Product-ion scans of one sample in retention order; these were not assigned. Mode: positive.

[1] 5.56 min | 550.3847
strong (>30%): 184.0533
medium (5-30%): 104.0787 185.0579 547.3577 550.3845
weak (<5%): 124.9745 234.1339 409.3043 532.3728 548.3608

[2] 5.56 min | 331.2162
strong (>30%): 121.0741 145.0772 149.0721 154.0266 172.0398 187.0925 253.1787 271.1926
medium (5-30%): 107.0565 109.0728 126.0292 131.0586 135.0903 140.0458 147.0950 154.0633 159.0939 161.1108 171.0598 171.0955 173.0410 173.1110 185.1115 197.1136 213.1103 227.1250 255.1965 331.2154

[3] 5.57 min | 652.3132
strong (>30%): 323.0439 355.2148
medium (5-30%): 109.0729 133.0772 151.0907 173.1110 184.0553 215.1292 255.1958 269.1791 271.1921 299.1864 301.2037 305.0352 315.1835 316.1880 317.2005 319.2138 321.2302 322.2315 324.0479 333.1975 337.2665 353.2008 356.2177 649.4070 649.4529 650.4352

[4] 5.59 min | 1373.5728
strong (>30%): 1373.5728
medium (5-30%): 155.0477 241.0917 301.1162 327.1324 599.5007
weak (<5%): 69.0005 156.0504 215.0737 259.1060 302.1196 345.1450 387.1593 388.1613 473.1996 539.2114 599.2318 600.5038 625.2446 685.2678 711.2896 773.3526 774.3494 797.3238 883.3710 969.4042 1369.6361 1370.6268

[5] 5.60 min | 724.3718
strong (>30%): 325.0608 489.3555 529.3870 611.4667
medium (5-30%): 107.0562 109.0728 121.0748 123.0907 133.0770 135.0930 137.0335 147.0931 149.1096 177.0348 184.0537 229.1279 261.2070 269.1605 277.2043 317.2389 333.2359 337.2656 351.2463 490.3590 530.3909 721.4303 721.4788 722.4607

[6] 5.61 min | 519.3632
strong (>30%): 519.3633
medium (5-30%): 184.0532 194.0723
weak (<5%): 95.9883 104.0783 109.0730 121.0366 124.9736 145.0766 175.0912 185.0552 195.0777 249.1679 250.1752 269.1761 293.1608 337.2651 347.2461 348.2493 379.2952 391.2399 392.2371 399.3195 445.3229 446.3247 457.3260 458.3300 517.3577

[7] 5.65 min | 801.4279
strong (>30%): 184.0538 799.5203 801.4291
medium (5-30%): 293.2366 333.2324 337.2636 355.2117 465.2951 467.3044 469.3253 470.3303 491.2752 491.3112 493.3007 495.3300 513.2814 538.5189 555.3479 798.5615
weak (<5%): 279.2198 301.2052 331.1820 453.2932 466.2999 514.2849 701.4989 798.4539 798.4819

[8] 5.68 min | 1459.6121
strong (>30%): 155.0468 1459.6112
medium (5-30%): 156.0509 215.0756 241.0934 327.1282 561.4807 599.5027 600.5065
weak (<5%): 69.0014 157.0525 184.0529 242.0947 301.1149 302.1195 367.1285 387.1604 467.3156 468.3149 645.2778 762.5148 771.3068 787.4125 883.3777 943.3918 969.4043 1456.6542 1457.6674

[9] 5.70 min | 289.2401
strong (>30%): 135.0923 191.1601
medium (5-30%): 81.0382 95.0566 107.0575 109.0733 119.0566 121.0741 123.0906 133.0741 147.0922 149.1094 192.1632
weak (<5%): 69.0358 79.0220 93.0402 105.0406 107.0214 136.0944 137.1075 149.0730 163.1298 242.2324

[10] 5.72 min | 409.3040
strong (>30%): 157.0785 173.0753 209.1142 249.1495 250.1569 251.1640 375.2969
medium (5-30%): 119.0584 145.0766 159.0949 171.0955 175.0907 181.0809 183.0961 187.0918 195.0979 197.1147 211.1298 221.1152 223.1307 227.1266 228.1438 235.1317 267.1582 269.1760 391.2914 393.3072 409.3028

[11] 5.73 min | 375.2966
strong (>30%): 157.0787 209.1143 235.1314 249.1491 250.1554 251.1632 375.2962
medium (5-30%): 69.0359 83.0542 109.0730 155.0631 159.0936 169.0796 181.0803 183.0958 193.0827 195.0984 196.1035 197.1141 207.0980 208.1068 210.1212 211.1298 221.1152 222.1215 223.1313 234.1237 236.1377

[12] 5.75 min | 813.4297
strong (>30%): 813.4287
medium (5-30%): 184.0533 567.3500
weak (<5%): 109.0010 127.0135 187.0406 229.0545 247.0665 287.0605 449.2990 533.1452 568.3545 569.3558 609.3633

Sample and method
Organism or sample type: Agaricus thiersii
Acquired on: impact HD
Sample: setting: wild collected, mushroom festival, rural; material: mushroom fruiting body tissue; extract: methanol
Title: Mount Pisgah Mushrooms 2019 Samples
